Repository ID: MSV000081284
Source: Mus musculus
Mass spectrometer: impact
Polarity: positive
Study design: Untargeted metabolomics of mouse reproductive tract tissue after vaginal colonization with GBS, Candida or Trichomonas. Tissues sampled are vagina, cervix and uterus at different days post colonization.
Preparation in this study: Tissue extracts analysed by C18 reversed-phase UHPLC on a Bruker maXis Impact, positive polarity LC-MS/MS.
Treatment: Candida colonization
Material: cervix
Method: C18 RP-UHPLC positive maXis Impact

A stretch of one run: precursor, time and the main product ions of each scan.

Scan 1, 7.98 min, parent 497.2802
Big peaks, 50-100%: 497.2797
Mid-size peaks, 15-50%: 441.2166
Small peaks, 0-15%: 104.1098, 133.0874, 184.0727, 442.2196, 494.5747

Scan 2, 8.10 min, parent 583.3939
Big peaks, 50-100%: 583.3937
Small peaks, 0-15%: 184.0752, 519.2634

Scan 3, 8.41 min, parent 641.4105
Big peaks, 50-100%: 641.4109
Mid-size peaks, 15-50%: 639.3923
Small peaks, 0-15%: 184.0719, 638.3982, 639.3210

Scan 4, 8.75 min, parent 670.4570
Big peaks, 50-100%: 670.4590
Small peaks, 0-15%: 184.0736, 283.2598, 311.2612, 668.4259

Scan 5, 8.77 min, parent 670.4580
Big peaks, 50-100%: 670.4584
Small peaks, 0-15%: 184.0728, 311.2592, 668.4235

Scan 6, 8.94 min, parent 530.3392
Big peaks, 50-100%: 530.3407
Mid-size peaks, 15-50%: 527.3931, 528.3236, 528.3936
Small peaks, 0-15%: 158.9663, 527.3494

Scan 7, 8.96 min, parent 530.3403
Big peaks, 50-100%: 527.3922, 530.3402
Mid-size peaks, 15-50%: 528.3977
Small peaks, 0-15%: 403.1968, 528.3276

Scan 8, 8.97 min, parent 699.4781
Big peaks, 50-100%: 699.4798
Mid-size peaks, 15-50%: 184.0733, 339.2901
Small peaks, 0-15%: 266.2911, 279.2660, 311.2638, 311.2971, 337.2685, 364.2574, 633.1533, 634.1567, 696.4872, 697.4733

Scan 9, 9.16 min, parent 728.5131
Big peaks, 50-100%: 184.0730, 728.5034
Mid-size peaks, 15-50%: 146.9810
Small peaks, 0-15%: 86.0971, 164.0090, 185.0738, 337.2725, 339.2893, 361.2724, 362.2759, 523.4719, 524.4744, 542.4971, 544.5065, 545.4580, 546.4595, 585.5244, 666.4835, 668.5010, 669.4482, 670.4574, 725.5058, 725.8369, 726.5467

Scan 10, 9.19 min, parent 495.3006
Big peaks, 50-100%: 495.2998
Small peaks, 0-15%: 158.9630

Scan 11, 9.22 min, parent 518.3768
Big peaks, 50-100%: 361.1935, 417.2560
Mid-size peaks, 15-50%: 305.1298, 362.1964, 418.2603, 473.3181
Small peaks, 0-15%: 249.0692, 306.1337, 363.2015, 419.2630, 451.3738, 474.3209

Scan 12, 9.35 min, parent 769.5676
Big peaks, 50-100%: 184.0726
Mid-size peaks, 15-50%: 627.5361
Small peaks, 0-15%: 86.0978, 95.0864, 146.9816, 158.9623, 164.0089, 164.9923, 185.0781, 226.9517, 341.3033, 577.5238, 583.5093, 599.4999, 625.5296, 628.5404, 697.4810, 698.4832, 707.5022, 708.4999, 709.5161, 711.5259, 712.5386, 723.4920, 756.5532, 757.5558, 758.5732, 766.5716, 767.5312, 767.5740

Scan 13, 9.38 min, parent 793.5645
Big peaks, 50-100%: 184.0729
Mid-size peaks, 15-50%: 146.9813, 651.5362
Small peaks, 0-15%: 86.0957, 123.1168, 164.0082, 185.0745, 186.0814, 341.3069, 599.4966, 605.5510, 606.5555, 611.4662, 621.4827, 649.5255, 650.5236, 652.5325, 653.5502, 654.5505, 655.5659, 723.5054, 733.5156, 734.5244, 735.4503, 736.4710, 737.5187, 745.4913, 747.4980, 756.5493, 757.5179, 758.0111, 782.5708, 783.5646, 789.6273, 790.5450

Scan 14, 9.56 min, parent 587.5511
Big peaks, 50-100%: 587.5500
Small peaks, 0-15%: 587.3904

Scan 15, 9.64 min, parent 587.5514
Big peaks, 50-100%: 587.5507
Small peaks, 0-15%: 587.3644, 587.4464

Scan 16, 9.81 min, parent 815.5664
Big peaks, 50-100%: 184.0731
Mid-size peaks, 15-50%: 815.5640
Small peaks, 0-15%: 124.9991, 146.9799, 185.0752, 207.9943, 627.5302, 756.5033, 757.5148, 812.5189, 812.6110, 813.5261, 813.6887

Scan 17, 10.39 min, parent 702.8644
Big peaks, 50-100%: 226.9520
Mid-size peaks, 15-50%: 158.9652, 184.0724, 699.4149
Small peaks, 0-15%: 90.9778, 265.9611, 362.9286, 430.9116, 699.4982, 700.4263, 700.4979

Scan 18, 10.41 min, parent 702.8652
Big peaks, 50-100%: 226.9504
Mid-size peaks, 15-50%: 158.9629, 184.0726
Small peaks, 0-15%: 90.9760, 129.9881, 265.9613, 294.9347, 362.9277, 561.4879, 699.4166, 699.5045, 700.4343, 700.5222

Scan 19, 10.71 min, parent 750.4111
Big peaks, 50-100%: 709.3837, 711.3845
Mid-size peaks, 15-50%: 710.3865, 712.3889
Small peaks, 0-15%: 184.0716, 216.9224, 218.9216, 226.9520, 243.9393, 361.2739, 709.2543, 713.3973, 747.4932, 750.4105

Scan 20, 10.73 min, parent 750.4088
Big peaks, 50-100%: 709.3823
Mid-size peaks, 15-50%: 710.3860, 711.3833, 712.3863
Small peaks, 0-15%: 216.9221, 226.9510, 713.3829, 747.4974

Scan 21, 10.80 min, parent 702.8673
Big peaks, 50-100%: 226.9508
Mid-size peaks, 15-50%: 158.9635, 362.9260
Small peaks, 0-15%: 90.9763, 129.9876, 184.0779, 216.9231, 226.8985, 227.9556, 265.9620, 294.9416, 430.9162, 645.3687, 678.1310

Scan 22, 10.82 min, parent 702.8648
Big peaks, 50-100%: 226.9510
Mid-size peaks, 15-50%: 158.9635, 362.9271
Small peaks, 0-15%: 90.9765, 129.9870, 184.0734, 216.9217, 227.9551, 228.9575, 265.9625, 294.9376, 430.9125, 645.3602, 646.3730

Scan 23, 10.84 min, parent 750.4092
Big peaks, 50-100%: 709.3828
Mid-size peaks, 15-50%: 710.3869, 711.3831, 712.3871
Small peaks, 0-15%: 226.9516, 713.3876

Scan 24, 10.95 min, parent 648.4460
Big peaks, 50-100%: 648.4496
Mid-size peaks, 15-50%: 226.9494
Small peaks, 0-15%: 90.9786, 158.9642, 264.2672, 347.1708, 348.1825, 441.2936, 646.5311

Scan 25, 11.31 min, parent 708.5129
Big peaks, 50-100%: 495.2661, 551.3297, 607.3924, 663.4547
Mid-size peaks, 15-50%: 496.2729, 552.3343, 608.3949, 664.4587
Small peaks, 0-15%: 129.9888, 158.9615, 197.9747, 216.9228, 226.9494, 243.9439, 265.9630, 304.9732, 439.2007, 553.3345, 607.3148, 609.3962, 664.3689, 665.4631, 667.7971, 708.5192

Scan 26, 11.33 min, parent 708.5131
Big peaks, 50-100%: 495.2658, 551.3300, 607.3924, 663.4555
Mid-size peaks, 15-50%: 496.2698, 552.3354, 608.3961, 664.4590
Small peaks, 0-15%: 129.9894, 158.9623, 197.9724, 200.9527, 226.9524, 265.9648, 439.2014, 440.2062, 495.1936, 497.2710, 553.3327, 609.3973, 665.4617, 708.5117

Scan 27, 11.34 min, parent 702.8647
Big peaks, 50-100%: 226.9507
Mid-size peaks, 15-50%: 158.9631, 362.9263, 495.2656, 551.3292, 607.3952
Small peaks, 0-15%: 90.9773, 129.9877, 184.0737, 227.9550, 265.9605, 294.9399, 430.9124, 439.2016, 663.4551

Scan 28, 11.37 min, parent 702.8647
Big peaks, 50-100%: 226.9508
Mid-size peaks, 15-50%: 158.9643, 495.2665, 551.3284
Small peaks, 0-15%: 90.9783, 129.9855, 184.0756, 227.9529, 228.9547, 265.9620, 294.9377, 362.9268, 430.9159, 439.2038, 607.3937, 663.4586, 700.4851

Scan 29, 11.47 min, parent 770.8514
Big peaks, 50-100%: 226.9508
Mid-size peaks, 15-50%: 158.9640, 362.9259
Small peaks, 0-15%: 90.9771, 129.9892, 164.0068, 216.9253, 227.9525, 265.9622, 294.9375, 363.9343, 430.9171, 498.9043, 626.5280, 627.5419, 629.4796, 727.4622, 728.4664

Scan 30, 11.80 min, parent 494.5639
Big peaks, 50-100%: 494.5656
Mid-size peaks, 15-50%: 90.9766, 158.9636, 226.9519
Small peaks, 0-15%: 71.0880, 492.5509

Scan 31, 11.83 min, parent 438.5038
Big peaks, 50-100%: 438.5041
Mid-size peaks, 15-50%: 129.9879

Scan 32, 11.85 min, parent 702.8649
Big peaks, 50-100%: 226.9508
Mid-size peaks, 15-50%: 158.9641
Small peaks, 0-15%: 90.9766, 227.9562, 265.9624, 294.9387, 362.9257, 430.9153

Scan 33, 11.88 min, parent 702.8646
Big peaks, 50-100%: 226.9510
Mid-size peaks, 15-50%: 158.9642
Small peaks, 0-15%: 90.9769, 227.9538, 265.9622, 294.9367, 362.9264, 430.9118

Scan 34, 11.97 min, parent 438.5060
Big peaks, 50-100%: 438.5052
Small peaks, 0-15%: 129.9869

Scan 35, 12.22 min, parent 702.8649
Big peaks, 50-100%: 226.9509
Mid-size peaks, 15-50%: 158.9634, 362.9259
Small peaks, 0-15%: 90.9773, 184.0739, 227.9550, 294.9380, 430.9133

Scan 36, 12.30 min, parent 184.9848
Big peaks, 50-100%: 116.9708
Mid-size peaks, 15-50%: 97.9685, 113.9636, 117.9793, 118.9428, 118.9666, 131.9731
Small peaks, 0-15%: 55.9364, 56.9472, 57.9367, 59.9322, 74.9534, 75.9458, 84.9595, 90.9473, 93.9548, 98.9692, 101.9506, 102.9550, 103.9533, 105.9344, 114.9622, 115.9787, 119.9733, 126.9653, 127.9725, 128.9378, 131.9464, 132.9626, 134.9825, 136.9517, 141.9592, 148.9637, 159.9699, 163.9389
